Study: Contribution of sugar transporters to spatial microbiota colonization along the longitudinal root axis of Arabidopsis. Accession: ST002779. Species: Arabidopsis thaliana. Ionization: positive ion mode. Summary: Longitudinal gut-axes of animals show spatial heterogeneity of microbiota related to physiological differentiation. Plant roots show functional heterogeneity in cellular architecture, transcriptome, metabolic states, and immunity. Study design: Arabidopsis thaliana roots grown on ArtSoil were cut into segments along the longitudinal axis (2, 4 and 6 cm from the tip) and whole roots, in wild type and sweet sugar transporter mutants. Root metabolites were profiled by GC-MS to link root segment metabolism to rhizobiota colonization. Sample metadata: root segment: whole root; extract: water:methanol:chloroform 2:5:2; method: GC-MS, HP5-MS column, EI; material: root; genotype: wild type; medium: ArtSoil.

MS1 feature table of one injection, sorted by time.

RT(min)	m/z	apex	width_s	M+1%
20.91	133.014	4.1e3	2	-
20.94	133.019	3.9e3	2	-
20.95	327.028	4.2e3	10	-
20.96	217.107	2.9e4	2	21
20.96	361.171	3.0e4	2	32
20.96	271.120	5.7e3	2	28
20.96	243.123	5.0e3	2	24
20.96	191.092	4.8e3	3	-
20.97	169.069	6.8e3	2	16
20.97	133.015	4.9e3	4	-
20.98	450.213	4.4e3	3	-
20.99	205.095	8.4e3	2	-
20.99	277.132	7.8e3	2	23
21.00	221.086	2.0e4	2	23
21.00	295.105	1.1e4	2	32
21.00	369.124	8.9e3	2	35
21.00	267.009	3.6e3	7	-
21.02	327.026	4.1e3	1	-
21.07	169.069	1.0e4	2	16
21.07	271.119	9.8e3	2	-
21.07	243.124	6.9e3	2	24
21.07	129.037	4.8e3	3	-
21.07	319.159	4.4e3	2	34
21.07	117.037	4.1e3	5	-
21.07	331.157	4.0e3	2	-
21.07	450.214	4.0e3	2	-
21.07	103.056	3.5e3	2	-
21.07	129.071	5.8e3	3	-
21.07	332.167	5.5e3	2	-
21.07	133.015	5.3e3	3	-
21.13	133.015	4.1e3	2	-
21.17	327.034	4.4e3	2	-
21.29	204.101	3.1e4	2	22
21.29	239.092	1.4e4	2	17
21.29	179.071	5.3e3	2	13
21.29	129.037	3.9e3	7	-
21.30	191.002	5.7e3	41	-
21.30	133.045	3.6e3	2	-
21.30	327.029	5.2e3	18	-
21.36	145.087	8.7e3	2	17
21.36	328.973	7.0e3	1	-
21.36	133.048	6.6e3	3	-
21.36	532.996	4.9e3	2	52
21.36	285.046	3.9e3	2	-
21.36	326.977	3.3e4	2	-
21.36	149.057	2.8e4	3	-
21.36	324.992	2.3e4	2	34
21.36	577.132	1.9e4	2	-
21.36	279.074	1.8e4	2	-
21.36	265.029	1.8e4	2	-
21.36	399.011	1.7e4	2	44
21.36	339.044	1.5e4	2	36
21.36	475.010	1.4e4	2	44
21.36	460.961	1.4e4	2	43
21.36	205.056	1.2e4	2	-
21.36	489.064	1.2e4	2	48
21.36	433.089	1.1e4	2	28
21.36	413.061	9.5e3	2	39
21.36	579.131	9.4e3	2	37
21.36	534.979	9.3e3	2	-
21.36	458.979	8.7e3	2	45
21.36	280.077	7.1e3	2	-
21.36	225.049	7.0e3	3	-
21.36	487.081	6.5e3	2	48
21.36	131.069	6.5e3	3	-
21.36	133.015	5.9e3	8	-
21.36	266.029	5.8e3	2	-
21.36	224.085	5.7e3	2	-
21.36	299.071	5.5e3	2	-
21.36	535.978	5.5e3	2	-
21.36	206.062	4.3e3	2	-
21.36	219.104	4.0e3	4	-
21.36	323.012	3.7e3	2	-
21.36	117.027	3.7e3	2	-
21.36	536.975	3.6e3	2	33
21.36	799.193	3.6e3	2	-
21.36	384.973	3.6e3	2	-
21.36	210.031	3.6e3	3	-
21.36	578.133	1.2e4	2	-
21.36	205.060	1.1e4	1	-
21.36	327.976	1.0e4	2	-
21.36	359.069	8.2e3	2	-
21.36	353.092	6.5e3	2	-
21.36	473.030	5.1e3	2	41
21.36	563.084	5.0e3	2	47
21.36	651.154	4.5e3	2	65
21.42	133.015	5.3e3	2	-
21.46	133.019	4.9e3	1	-
21.50	327.024	5.6e3	4	-
21.50	331.157	5.6e3	3	-
21.50	357.138	1.8e4	1	23
21.50	137.060	1.3e4	2	17
21.50	77.037	1.2e4	3	-
21.50	105.034	9.0e3	2	14
21.50	91.054	8.5e3	2	14
21.50	159.051	6.5e3	2	-
21.50	89.042	5.1e3	2	-
21.50	239.093	2.3e4	2	20
21.50	189.077	1.7e4	2	21
21.50	361.171	1.2e4	2	34
21.50	169.070	8.5e3	2	-
21.50	139.076	8.2e3	2	11
21.50	257.119	6.4e3	1	27
21.50	131.037	6.4e3	26	-
21.50	143.054	5.6e3	2	15
21.50	271.118	5.2e3	3	27
21.50	157.068	4.9e3	2	-
21.51	129.037	1.1e4	2	-
21.51	103.057	1.0e4	2	13
21.51	133.015	9.0e3	4	-
21.51	117.038	8.5e3	2	11
21.51	133.046	6.6e3	3	18
21.51	243.119	6.5e3	3	29
21.51	147.174	4.2e3	10	-
21.51	203.092	4.1e3	2	-
21.51	129.072	1.9e4	2	-
21.51	305.144	1.3e4	2	-
21.51	319.158	9.5e3	2	-
21.51	306.146	5.2e3	2	-
21.51	293.142	3.9e3	2	28
21.51	320.157	3.8e3	3	-
21.51	433.211	1.9e4	2	44
21.51	593.268	1.1e4	2	53
21.51	289.131	9.7e3	2	21
21.51	318.152	9.4e3	2	-
21.51	230.117	6.9e3	2	-
21.51	569.268	5.9e3	2	49
21.51	343.160	5.5e3	2	-
21.51	233.104	5.3e3	3	23
21.51	683.321	4.9e3	2	61
21.51	523.264	4.0e3	2	43
21.51	265.111	3.7e3	2	-
21.51	231.106	3.6e3	1	-
21.53	254.021	3.7e3	4	-
21.62	405.084	4.5e3	48	-
21.64	327.029	6.4e3	9	-
21.66	117.037	3.5e3	4	-
21.68	218.105	3.6e3	2	-
21.69	217.096	1.2e4	7	-
21.69	361.170	4.8e3	3	-
21.73	370.125	3.7e3	2	-
21.73	221.086	2.0e4	2	24
21.73	295.105	1.1e4	2	28
21.73	369.124	7.8e3	2	-
21.73	327.025	6.5e3	1	-
21.83	131.040	8.6e3	5	-
21.84	203.088	4.4e3	2	-
21.84	332.161	4.1e3	2	-
21.84	206.096	3.8e3	2	-
21.84	243.125	3.4e4	2	22
21.84	271.120	3.1e4	2	24
21.84	129.072	2.0e4	2	17
21.84	129.038	1.5e4	2	-
21.84	309.136	1.5e4	2	27
21.84	103.057	1.3e4	2	13
21.84	319.159	9.9e3	2	35
21.84	117.038	9.7e3	2	-
21.84	293.139	9.6e3	2	-
21.84	232.097	8.9e3	2	-
21.84	234.108	7.8e3	2	-
21.84	235.114	6.8e3	2	-
21.84	229.110	6.5e3	2	-
21.84	294.121	6.4e3	2	-
21.84	245.112	6.2e3	2	-
21.84	236.123	5.8e3	2	-
21.84	157.070	4.9e3	2	-
21.84	231.096	4.3e3	1	-
21.84	192.090	4.2e3	2	-
21.84	233.099	3.7e3	1	-
21.84	257.104	3.5e3	1	25
21.84	162.068	3.5e3	2	-
21.84	327.157	3.4e3	2	-
21.84	331.159	1.0e4	2	-
21.84	133.015	9.7e3	6	18
21.84	133.050	6.4e3	2	-
21.84	143.055	4.8e3	2	-
21.84	333.167	4.2e3	2	29
21.84	81.033	3.9e3	1	-
21.84	89.041	3.7e3	2	-
21.86	407.282	6.2e3	2	33
21.88	433.211	1.8e4	2	39
21.88	230.117	1.2e4	2	-
21.88	305.144	1.2e4	2	-
21.88	189.077	8.9e3	2	-
21.88	318.152	8.1e3	2	-
21.88	265.111	6.6e3	2	26
21.88	523.262	5.9e3	2	47
21.88	293.143	5.0e3	2	26
21.88	231.113	4.2e3	2	-
21.88	539.257	4.0e3	2	45
21.88	147.174	4.0e3	4	14
21.88	291.128	3.7e3	2	-
21.88	143.056	3.6e3	2	-
21.89	133.045	5.7e3	4	14
21.89	306.146	4.7e3	2	-
21.89	343.157	4.5e3	2	-
21.89	593.269	3.4e3	2	52
21.90	327.029	8.1e3	17	-
22.02	192.997	3.6e3	7	-
22.03	450.211	3.9e3	2	-
